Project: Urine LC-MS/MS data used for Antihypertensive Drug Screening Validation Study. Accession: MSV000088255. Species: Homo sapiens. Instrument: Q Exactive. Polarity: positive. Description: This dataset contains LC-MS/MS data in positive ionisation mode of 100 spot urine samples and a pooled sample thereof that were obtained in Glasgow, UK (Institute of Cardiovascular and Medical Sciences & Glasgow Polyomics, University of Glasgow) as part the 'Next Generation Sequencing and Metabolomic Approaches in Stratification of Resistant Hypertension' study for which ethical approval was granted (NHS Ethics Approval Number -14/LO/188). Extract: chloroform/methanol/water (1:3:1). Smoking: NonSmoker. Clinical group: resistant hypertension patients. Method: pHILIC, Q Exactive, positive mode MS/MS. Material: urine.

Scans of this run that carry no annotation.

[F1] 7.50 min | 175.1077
mz_array: [64.0326,70.0650,81.8703,86.0962,112.0758,115.0577,129.1016,132.1026]
intensity_array: [3,41,4,100,19,5,7,17]

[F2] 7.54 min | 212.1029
mz_array: [56.0499,58.0652,68.0498,70.0651,72.0805,81.0447,82.0646,83.0601,90.0913,95.0601,96.0686,97.0760,109.0765,123.0109,124.0868,125.0706,153.0668,166.0974,170.0928,194.0929,195.0768]
intensity_array: [6,8,5,14,6,3,3,22,4,3,7,6,19,8,100,23,3,22,19,9,23]

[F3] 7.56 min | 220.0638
mz_array: [56.0499,62.9289,67.0539,70.0288,73.0105,74.0233,81.0572,84.0445,88.0394,90.0549,112.0397,116.0343,130.0502,184.0967,187.8826,196.8825,202.1068]
intensity_array: [33,5,2,2,4,5,2,38,100,19,8,3,71,4,13,6,11]

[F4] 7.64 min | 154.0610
mz_array: [52.0185,68.0131,69.0445,95.0242,112.0501,126.0554,136.0500,154.0613]
intensity_array: [2,54,8,68,96,7,42,100]

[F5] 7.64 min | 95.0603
mz_array: [53.9978,54.0343,67.0289,68.0498,95.0601]
intensity_array: [80,64,2,21,100]

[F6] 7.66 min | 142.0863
mz_array: [56.0498,68.0498,82.0652,96.0809,100.0754,114.0553,142.0865]
intensity_array: [4,76,2,58,7,4,100]

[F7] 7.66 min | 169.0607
mz_array: [54.0343,56.0498,68.0497,70.0649,81.0448,83.0607,84.0445,95.0602,96.0443,96.0684,97.0758,123.0548,125.0706,141.0655,169.0601]
intensity_array: [8,3,5,3,8,2,8,20,3,20,35,100,39,2,28]

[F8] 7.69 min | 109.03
mz_array: [62.9901,65.0060,65.9562,68.0497,91.0214,109.0318]
intensity_array: [100,50,2,2,3,33]

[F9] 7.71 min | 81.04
mz_array: [53.9977,54.0343,71.0361]
intensity_array: [30,100,2]

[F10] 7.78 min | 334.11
mz_array: [51.0750,99.9654,121.0748,167.0558,168.0597,202.0710,334.1112]
intensity_array: [2,3,3,14,4,100,46]

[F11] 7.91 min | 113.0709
mz_array: [68.0497,70.0649,95.0601,96.0638,113.0705]
intensity_array: [17,3,100,8,32]

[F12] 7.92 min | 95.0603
mz_array: [53.9978,54.0343,68.0496,95.0601]
intensity_array: [96,70,19,100]
